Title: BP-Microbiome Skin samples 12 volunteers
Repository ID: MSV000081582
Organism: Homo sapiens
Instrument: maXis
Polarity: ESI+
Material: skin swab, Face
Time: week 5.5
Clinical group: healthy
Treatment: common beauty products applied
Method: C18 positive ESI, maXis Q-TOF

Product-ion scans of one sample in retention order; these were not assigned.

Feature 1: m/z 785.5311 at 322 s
602.835 <12> 575.478 <12> 500.134 <9> 499.356 <11> 495.304 <10> 427.292 <11> 414.746 <9> 395.311 <12> 394.312 <10> 393.305 <13> 375.222 <12> 372.330 <39> 371.326 <46> 370.764 <11> 333.104 <14> 290.241 <12> 288.201 <10> 270.284 <12> 269.264 <32> 268.314 <12> 268.261 <100> 267.110 <10> 248.173 <11> 238.114 <11> 172.053 <12> 140.074 <10> 137.137 <12> 126.049 <9>

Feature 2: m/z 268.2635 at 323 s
268.266 <100> 266.143 <23> 251.923 <22> 251.084 <16> 234.189 <16> 231.123 <17> 228.904 <20> 192.179 <5> 181.116 <14> 137.130 <13> 121.095 <13>

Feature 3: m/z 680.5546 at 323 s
673.259 <21> 647.292 <22> 590.303 <21> 496.132 <21> 493.143 <21> 467.325 <26> 464.159 <24> 453.268 <23> 444.244 <22> 421.314 <26> 414.272 <21> 394.318 <59> 393.363 <32> 393.310 <100> 356.913 <22> 336.352 <21> 335.301 <47> 325.136 <25> 300.282 <28> 290.310 <28> 240.917 <21> 234.910 <24> 213.163 <28> 175.146 <26> 171.139 <28> 167.106 <25> 123.114 <24> 106.092 <21>

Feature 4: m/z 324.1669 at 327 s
324.171 <22> 319.875 <17> 291.144 <21> 281.122 <17> 249.091 <17> 243.100 <27> 241.114 <20> 222.095 <17> 221.130 <19> 199.108 <19> 195.086 <18> 192.110 <21> 189.088 <27> 188.084 <18> 185.099 <19> 183.104 <19> 177.109 <17> 177.087 <27> 176.083 <100> 171.079 <18> 161.058 <23> 151.076 <24> 133.068 <28> 129.074 <17> 117.072 <18> 107.048 <20> 97.062 <21> 91.058 <22>

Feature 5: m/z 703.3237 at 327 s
700.518 <65> 689.422 <52> 670.362 <36> 654.008 <53> 647.335 <35> 639.408 <38> 622.898 <46> 610.129 <37> 531.270 <42> 515.034 <37> 429.172 <39> 423.213 <45> 419.239 <36> 382.169 <60> 379.767 <40> 364.934 <57> 363.156 <100> 337.187 <58> 299.920 <35> 288.146 <44> 282.866 <38> 240.109 <43> 229.139 <51> 225.133 <53> 180.092 <63> 137.092 <47> 119.078 <44> 99.080 <63>

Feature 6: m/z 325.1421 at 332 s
325.143 <100> 323.258 <31> 310.309 <42> 309.228 <51> 308.285 <38> 303.293 <46> 302.044 <40> 293.922 <49> 265.032 <44> 259.158 <35> 253.933 <50> 247.168 <39> 238.176 <20> 217.196 <61> 199.973 <45> 161.134 <39> 142.935 <51> 115.073 <32> 108.090 <44> 97.102 <45>

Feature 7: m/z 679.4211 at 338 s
677.389 <8> 518.346 <5> 501.134 <8> 453.346 <5> 416.220 <6> 397.155 <9> 370.194 <6> 367.183 <6> 367.149 <8> 354.299 <6> 342.215 <12> 341.273 <8> 341.216 <21> 340.261 <14> 340.215 <100> 337.270 <8> 337.001 <7> 325.198 <6> 227.127 <6> 226.121 <5> 223.142 <7> 215.109 <6> 183.203 <7> 183.173 <27> 182.875 <6> 158.048 <6> 95.087 <6> 79.037 <6>

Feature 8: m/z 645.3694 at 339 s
625.286 <9> 599.690 <11> 456.282 <10> 402.238 <10> 385.210 <8> 369.957 <10> 367.147 <9> 332.313 <9> 329.207 <9> 323.276 <12> 323.226 <11> 323.187 <22> 322.271 <19> 305.177 <24> 301.298 <8> 299.156 <10> 265.142 <9> 255.161 <12> 252.260 <8> 201.096 <11> 186.093 <9> 184.176 <28> 183.175 <100> 181.121 <10> 178.076 <10> 149.063 <10> 123.081 <8> 95.085 <20>

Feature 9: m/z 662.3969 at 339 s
625.396 <18> 614.418 <21> 598.425 <26> 552.688 <28> 475.270 <19> 453.234 <19> 445.157 <20> 357.243 <30> 357.104 <18> 342.212 <37> 341.209 <35> 340.216 <100> 339.255 <35> 323.196 <23> 321.170 <22> 303.161 <18> 253.120 <21> 227.169 <21> 215.106 <19> 184.176 <18> 183.173 <71> 181.126 <27> 171.097 <18> 163.004 <26> 162.173 <21> 159.097 <18> 158.043 <33> 99.082 <24>

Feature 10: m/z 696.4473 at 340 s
683.307 <8> 681.412 <4> 640.389 <6> 525.208 <4> 503.139 <5> 453.323 <6> 397.157 <6> 379.152 <11> 367.148 <7> 345.172 <5> 342.218 <5> 341.293 <4> 341.218 <16> 340.263 <5> 340.215 <100> 323.186 <7> 283.127 <4> 277.171 <4> 268.167 <5> 245.141 <4> 189.094 <5> 184.079 <6> 183.173 <35> 178.227 <4> 160.958 <5> 158.047 <16> 155.147 <5> 140.034 <5>

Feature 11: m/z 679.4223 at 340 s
501.157 <11> 477.192 <10> 456.312 <9> 455.297 <13> 363.250 <11> 363.186 <9> 354.296 <13> 345.170 <41> 342.212 <18> 341.258 <10> 341.216 <15> 340.217 <100> 337.109 <13> 323.186 <30> 314.303 <13> 301.287 <10> 296.247 <9> 282.275 <10> 249.157 <13> 239.124 <10> 237.192 <12> 183.172 <46> 173.098 <14> 163.012 <13> 158.046 <27> 155.145 <15> 121.097 <9> 109.098 <13>

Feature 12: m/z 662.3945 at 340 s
629.370 <34> 627.401 <40> 625.346 <39> 611.401 <41> 569.332 <36> 555.463 <49> 552.342 <32> 548.280 <36> 520.135 <40> 495.273 <36> 457.229 <36> 424.326 <39> 353.197 <42> 348.175 <33> 345.173 <99> 340.216 <100> 339.254 <32> 325.191 <40> 323.186 <61> 297.175 <33> 287.185 <33> 275.156 <48> 227.130 <35> 200.192 <34> 200.158 <41> 183.175 <77> 123.114 <41> 89.063 <40>

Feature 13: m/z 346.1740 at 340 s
346.173 <9> 309.294 <5> 302.021 <8> 283.227 <6> 268.242 <4> 268.144 <4> 265.193 <3> 241.241 <4> 214.072 <7> 181.124 <3> 181.008 <5> 164.998 <14> 163.003 <100> 145.003 <6> 111.042 <5> 95.092 <7>

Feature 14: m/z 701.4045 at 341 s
699.427 <14> 683.357 <18> 683.306 <23> 667.352 <21> 584.309 <12> 577.348 <17> 541.080 <13> 379.144 <19> 368.150 <26> 367.151 <20> 361.139 <12> 347.852 <14> 347.171 <18> 346.173 <24> 346.028 <17> 345.170 <100> 340.998 <18> 338.078 <23> 336.984 <24> 293.237 <12> 288.082 <12> 261.899 <14> 255.180 <16> 230.211 <12> 225.115 <12> 205.118 <12> 163.004 <77> 160.053 <16>

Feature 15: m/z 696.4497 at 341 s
676.352 <18> 655.392 <23> 639.439 <21> 589.853 <19> 425.375 <17> 397.151 <16> 379.139 <38> 375.206 <16> 345.232 <16> 343.138 <16> 342.209 <18> 341.219 <19> 340.293 <19> 340.215 <100> 325.187 <17> 323.191 <34> 320.199 <18> 282.963 <16> 259.136 <18> 214.986 <18> 200.201 <19> 184.181 <26> 183.172 <36> 183.098 <19> 165.164 <20> 164.016 <16> 163.004 <18> 158.048 <40>

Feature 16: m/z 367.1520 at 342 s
367.151 <100> 365.288 <14> 365.227 <13> 365.197 <18> 365.170 <17> 365.140 <5> 350.855 <16> 341.225 <15> 327.194 <17> 326.307 <15> 326.145 <17> 302.176 <14> 268.164 <16> 263.723 <21> 263.200 <16> 205.122 <18> 168.967 <6> 166.970 <37> 123.121 <12> 123.085 <26>

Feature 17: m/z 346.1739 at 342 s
346.169 <10> 329.107 <6> 309.203 <10> 302.017 <8> 275.149 <4> 227.076 <9> 218.067 <6> 189.053 <7> 183.114 <8> 181.804 <4> 181.010 <19> 180.859 <11> 167.111 <8> 164.042 <8> 164.009 <20> 163.004 <100> 150.062 <8> 144.993 <18> 113.060 <8> 108.007 <10>

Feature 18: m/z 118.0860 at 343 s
118.086 <100> 116.916 <23>

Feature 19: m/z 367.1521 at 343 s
367.152 <100> 365.231 <23> 365.128 <49> 356.072 <25> 351.943 <24> 351.183 <14> 350.903 <42> 338.832 <5> 337.300 <24> 333.195 <13> 324.006 <19> 305.247 <35> 268.226 <6> 188.111 <28> 181.127 <35> 166.971 <20> 159.077 <25> 151.113 <14> 133.100 <39> 123.085 <45> 123.041 <28> 106.088 <27>

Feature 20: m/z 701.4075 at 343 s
685.466 <27> 685.326 <30> 682.295 <25> 668.475 <26> 665.441 <34> 645.996 <27> 628.418 <31> 583.872 <32> 497.603 <26> 416.273 <26> 404.118 <29> 397.322 <31> 367.148 <44> 353.328 <27> 349.858 <26> 345.167 <100> 341.207 <26> 336.997 <36> 327.123 <25> 318.983 <49> 309.193 <36> 292.200 <31> 267.153 <33> 205.085 <35> 178.971 <24> 163.001 <76> 111.074 <35> 109.123 <31>

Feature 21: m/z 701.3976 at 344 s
699.433 <45> 691.417 <57> 684.789 <68> 621.252 <57> 615.404 <47> 610.409 <48> 608.696 <62> 585.088 <50> 469.334 <47> 445.111 <47> 420.942 <54> 407.245 <49> 401.222 <53> 399.176 <50> 367.160 <49> 361.229 <67> 357.161 <46> 356.292 <50> 345.160 <71> 307.183 <57> 305.224 <62> 296.918 <49> 257.191 <57> 227.127 <100> 199.167 <52> 163.114 <46> 160.129 <46> 150.098 <49>

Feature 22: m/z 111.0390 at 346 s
100.018 <62> 99.009 <70> 88.023 <84> 87.002 <100>

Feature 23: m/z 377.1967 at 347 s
375.329 <41> 373.233 <42> 359.125 <41> 356.181 <52> 343.182 <45> 341.229 <39> 335.157 <35> 317.933 <49> 317.845 <38> 317.214 <49> 302.241 <16> 300.212 <25> 297.237 <100> 275.146 <51> 259.107 <38> 245.032 <31> 244.006 <32> 240.100 <33> 204.141 <41> 191.103 <52> 189.113 <60> 183.114 <38> 175.136 <44> 157.975 <29> 117.091 <50>

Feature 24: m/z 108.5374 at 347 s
104.324 <25> 99.532 <16> 98.940 <5> 98.512 <100> 90.946 <22> 89.505 <23> 86.008 <26>

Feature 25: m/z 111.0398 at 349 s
99.015 <75> 97.031 <90> 91.027 <100>

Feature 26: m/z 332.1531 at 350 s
316.241 <38> 314.180 <31> 303.182 <25> 301.999 <36> 292.893 <33> 215.188 <36> 199.105 <38> 149.060 <100> 138.900 <28> 127.060 <54> 122.082 <51> 119.084 <42> 113.062 <36> 107.083 <47> 105.030 <51> 95.019 <35> 83.047 <47>

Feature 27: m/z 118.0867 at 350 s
118.088 <100> 102.103 <15> 102.059 <28>

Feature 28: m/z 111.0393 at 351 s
109.148 <42> 108.906 <31> 108.887 <27> 100.032 <85> 100.011 <82> 99.012 <76> 97.031 <74> 96.967 <65> 96.010 <96> 88.023 <100> 79.021 <88>

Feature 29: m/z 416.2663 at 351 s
408.888 <14> 401.174 <17> 400.355 <31> 398.313 <20> 396.197 <22> 381.164 <31> 368.280 <33> 359.257 <22> 336.320 <27> 322.255 <22> 321.295 <20> 320.287 <20> 319.769 <23> 319.285 <100> 256.808 <20> 247.988 <32> 244.848 <30> 211.202 <33> 211.093 <29> 201.110 <32> 183.106 <32> 177.054 <43> 151.096 <34> 127.152 <31> 113.058 <43> 95.102 <29> 89.060 <28> 83.051 <38>

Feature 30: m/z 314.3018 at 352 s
298.266 <25> 298.112 <9> 296.295 <100> 295.225 <18> 289.285 <31> 280.274 <22> 277.887 <32> 275.074 <26> 266.289 <25> 238.151 <33> 199.105 <36> 149.058 <32>

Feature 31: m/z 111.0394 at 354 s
99.009 <77> 91.025 <100>

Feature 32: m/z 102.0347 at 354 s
97.028 <55> 88.025 <100> 85.030 <54> 79.019 <57>

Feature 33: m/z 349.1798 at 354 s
335.237 <58> 333.180 <61> 311.259 <51> 306.159 <48> 285.228 <55> 283.020 <83> 268.236 <54> 267.234 <67> 253.202 <70> 241.034 <58> 195.134 <54> 181.153 <100> 166.128 <35> 164.079 <62> 159.099 <83> 153.170 <88> 135.082 <97> 113.109 <57>

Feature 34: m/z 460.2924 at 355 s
458.250 <48> 458.178 <54> 446.189 <52> 442.184 <34> 437.160 <40> 427.275 <47> 419.198 <33> 386.143 <40> 383.099 <50> 380.334 <44> 380.128 <35> 364.317 <40> 363.308 <100> 346.193 <53> 337.234 <33> 318.203 <33> 311.038 <41> 295.225 <53> 293.959 <35> 253.987 <43> 203.012 <44> 196.123 <39> 195.121 <42> 194.856 <31> 190.148 <35> 133.091 <47> 124.994 <32> 114.094 <38>

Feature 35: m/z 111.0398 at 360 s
109.082 <17> 96.008 <78> 88.024 <100>

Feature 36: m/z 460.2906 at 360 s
457.357 <46> 442.188 <81> 438.031 <52> 435.915 <35> 420.184 <44> 419.239 <54> 419.174 <78> 415.134 <42> 383.162 <47> 381.350 <36> 380.336 <53> 380.074 <49> 364.365 <38> 363.307 <100> 362.395 <36> 355.146 <38> 329.183 <52> 315.273 <36> 313.180 <67> 275.958 <47> 270.971 <39> 260.992 <42> 195.120 <53> 177.112 <64> 169.202 <39> 161.091 <36> 151.101 <42> 133.089 <58>

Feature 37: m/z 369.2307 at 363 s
367.240 <38> 357.687 <46> 354.240 <39> 350.177 <35> 345.205 <87> 334.822 <51> 334.120 <67> 326.311 <48> 311.196 <33> 310.312 <45> 307.252 <54> 305.221 <58> 302.376 <34> 291.151 <36> 289.177 <45> 282.278 <52> 277.092 <55> 261.146 <46> 256.140 <58> 191.114 <57> 137.104 <67> 127.153 <85> 121.100 <51> 119.085 <65> 99.114 <53> 90.061 <50> 88.076 <64> 85.103 <100>

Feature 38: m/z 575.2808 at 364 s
575.284 <100> 559.335 <15> 557.081 <23> 525.376 <14> 523.337 <13> 515.107 <13> 505.161 <11> 495.397 <13> 474.222 <15> 464.339 <18> 459.281 <17> 439.171 <16> 410.292 <14> 373.157 <11> 367.224 <13> 331.184 <17> 293.213 <16> 251.125 <21> 249.141 <15> 235.157 <13> 207.189 <11> 207.140 <15> 177.112 <15> 167.106 <16> 151.108 <11> 137.016 <12> 84.960 <11> 76.904 <11>

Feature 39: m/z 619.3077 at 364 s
619.304 <100> 617.423 <11> 617.369 <11> 617.324 <11> 616.401 <11> 615.582 <12> 603.206 <14> 599.457 <12> 572.196 <11> 566.282 <10> 559.171 <13> 536.328 <10> 500.356 <14> 499.374 <12> 479.309 <15> 383.188 <12> 370.879 <14> 365.181 <11> 339.249 <14> 309.238 <11> 248.912 <12> 193.101 <14> 190.156 <14> 148.045 <12> 147.069 <10> 135.077 <16> 131.087 <11> 102.067 <18>

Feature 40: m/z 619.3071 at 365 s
619.311 <100> 617.369 <18> 617.053 <24> 610.286 <22> 582.600 <18> 575.244 <23> 569.375 <19> 555.346 <23> 539.407 <23> 515.364 <20> 509.267 <20> 501.353 <22> 500.362 <30> 499.354 <65> 476.215 <21> 473.318 <19> 431.188 <28> 357.274 <21> 355.113 <19> 336.016 <25> 320.032 <22> 302.224 <19> 287.192 <21> 279.121 <26> 269.207 <21> 229.130 <19> 203.049 <19> 173.090 <41>

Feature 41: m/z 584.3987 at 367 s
567.385 <52> 542.139 <44> 501.344 <52> 497.372 <38> 494.292 <46> 475.136 <42> 459.004 <38> 449.319 <38> 429.263 <59> 419.268 <44> 411.174 <39> 405.317 <100> 402.900 <53> 365.133 <90> 343.296 <48> 338.264 <44> 331.220 <49> 325.111 <61> 273.171 <43> 258.177 <51> 186.927 <48> 169.091 <43> 163.059 <45> 149.128 <40> 139.045 <43> 127.040 <54> 97.100 <50> 85.065 <60>

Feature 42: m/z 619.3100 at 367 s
619.318 <100> 617.383 <16> 616.485 <15> 616.352 <22> 585.334 <16> 561.114 <15> 549.300 <18> 499.410 <17> 499.358 <21> 469.257 <17> 455.259 <20> 451.129 <17> 424.351 <19> 419.158 <20> 372.945 <23> 365.139 <16> 361.226 <16> 348.049 <19> 338.268 <16> 294.161 <14> 290.117 <15> 283.116 <14> 250.187 <16> 225.139 <19> 192.185 <18> 187.096 <14> 177.114 <20> 89.064 <15>

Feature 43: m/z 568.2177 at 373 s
568.218 <14> 566.372 <14> 566.336 <13> 565.374 <15> 565.336 <11> 551.177 <21> 501.246 <22> 491.106 <12> 487.361 <19> 451.188 <14> 445.275 <12> 388.291 <11> 387.125 <17> 383.231 <15> 342.111 <16> 341.103 <60> 313.201 <13> 292.829 <11> 277.198 <16> 276.196 <12> 253.921 <10> 203.145 <11> 193.087 <31> 150.064 <15> 149.060 <100> 125.092 <13> 105.035 <14> 89.065 <20>

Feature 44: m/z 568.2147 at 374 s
557.329 <64> 515.332 <37> 509.153 <51> 504.116 <41> 501.156 <38> 489.354 <51> 487.361 <78> 456.193 <52> 443.334 <43> 435.231 <39> 399.285 <39> 371.166 <37> 356.222 <44> 355.285 <37> 327.209 <37> 313.057 <44> 311.262 <60> 293.159 <70> 287.185 <45> 227.199 <53> 219.075 <47> 201.144 <49> 193.088 <88> 181.116 <49> 173.129 <41> 163.063 <48> 150.071 <49> 149.060 <100>

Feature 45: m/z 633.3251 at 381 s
633.326 <100> 630.732 <9> 630.397 <8> 629.061 <7> 628.732 <7> 586.700 <10> 553.408 <7> 387.179 <7> 365.135 <9> 352.741 <7> 337.191 <7> 333.234 <7> 301.840 <8> 297.220 <9> 291.225 <8> 239.081 <7> 212.128 <10> 210.143 <10> 185.132 <8> 177.111 <7> 166.095 <9> 161.099 <7> 155.103 <10> 134.090 <8> 124.084 <9> 107.053 <9> 98.038 <7> 89.063 <17>

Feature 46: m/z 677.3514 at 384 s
677.348 <100> 670.939 <6> 670.429 <17> 627.234 <5> 597.477 <10> 595.292 <5> 577.418 <7> 575.406 <14> 569.266 <5> 559.389 <5> 558.407 <6> 557.406 <19> 543.121 <4> 469.325 <5> 437.976 <5> 421.281 <4> 384.130 <5> 365.138 <5> 333.241 <6> 283.106 <4> 282.191 <4> 247.209 <11> 223.139 <5> 216.922 <4> 210.120 <7> 178.113 <5> 173.105 <4> 134.097 <6>

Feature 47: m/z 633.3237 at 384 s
633.325 <100> 619.385 <4> 618.060 <6> 581.880 <6> 575.882 <4> 575.276 <5> 555.364 <7> 540.816 <4> 529.366 <4> 514.372 <13> 513.465 <4> 417.101 <4> 403.199 <4> 387.215 <4> 374.879 <6> 339.707 <5> 320.024 <5> 316.160 <5> 291.234 <9> 289.684 <4> 287.179 <5> 272.994 <4> 243.117 <4> 215.123 <4> 177.125 <4> 153.089 <4> 99.120 <5> 89.043 <5>

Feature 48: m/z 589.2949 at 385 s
589.300 <100> 587.156 <10> 577.343 <15> 512.454 <9> 512.410 <14> 509.402 <19> 469.346 <16> 433.283 <10> 419.068 <10> 397.781 <11> 379.237 <15> 376.906 <12> 358.929 <10> 343.204 <13> 337.103 <9> 327.198 <11> 327.108 <9> 310.281 <10> 266.169 <10> 265.103 <9> 257.245 <10> 247.215 <11> 179.099 <11> 176.092 <10> 133.086 <23> 112.912 <13> 90.976 <11> 89.063 <12>

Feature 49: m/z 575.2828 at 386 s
575.282 <100> 572.291 <24> 565.960 <26> 564.896 <29> 557.353 <24> 555.149 <25> 537.345 <25> 529.128 <28> 495.384 <32> 409.181 <24> 390.244 <28> 335.244 <31> 330.739 <25> 328.324 <24> 291.195 <36> 261.117 <35> 252.166 <28> 247.206 <30> 243.153 <35> 213.052 <25> 211.142 <24> 201.150 <26> 139.073 <31> 133.085 <42> 121.091 <24> 102.065 <32> 89.062 <29> 80.056 <29>

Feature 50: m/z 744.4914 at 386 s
744.494 <100> 721.395 <57> 694.484 <46> 677.339 <51> 565.034 <47> 539.255 <48> 531.394 <44> 513.375 <44> 460.223 <45> 395.192 <63> 387.230 <45> 383.103 <52> 339.850 <52> 335.117 <51> 315.181 <48> 295.212 <46> 292.230 <52> 291.227 <71> 253.085 <46> 247.207 <44> 228.210 <85> 227.199 <67> 219.125 <49> 207.140 <61> 185.127 <57> 133.087 <57> 118.093 <72> 89.058 <47>

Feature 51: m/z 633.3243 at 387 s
633.321 <100> 631.032 <9> 627.915 <8> 626.406 <8> 625.907 <9> 618.397 <7> 618.357 <7> 557.437 <7> 557.320 <8> 556.445 <34> 539.402 <9> 513.372 <13> 451.222 <8> 339.725 <9> 327.202 <7> 291.241 <7> 243.153 <7> 239.089 <10> 221.140 <7> 195.117 <9> 177.108 <11> 177.009 <8> 165.091 <7> 133.088 <17> 127.150 <12> 124.082 <8> 113.056 <7> 102.067 <7>
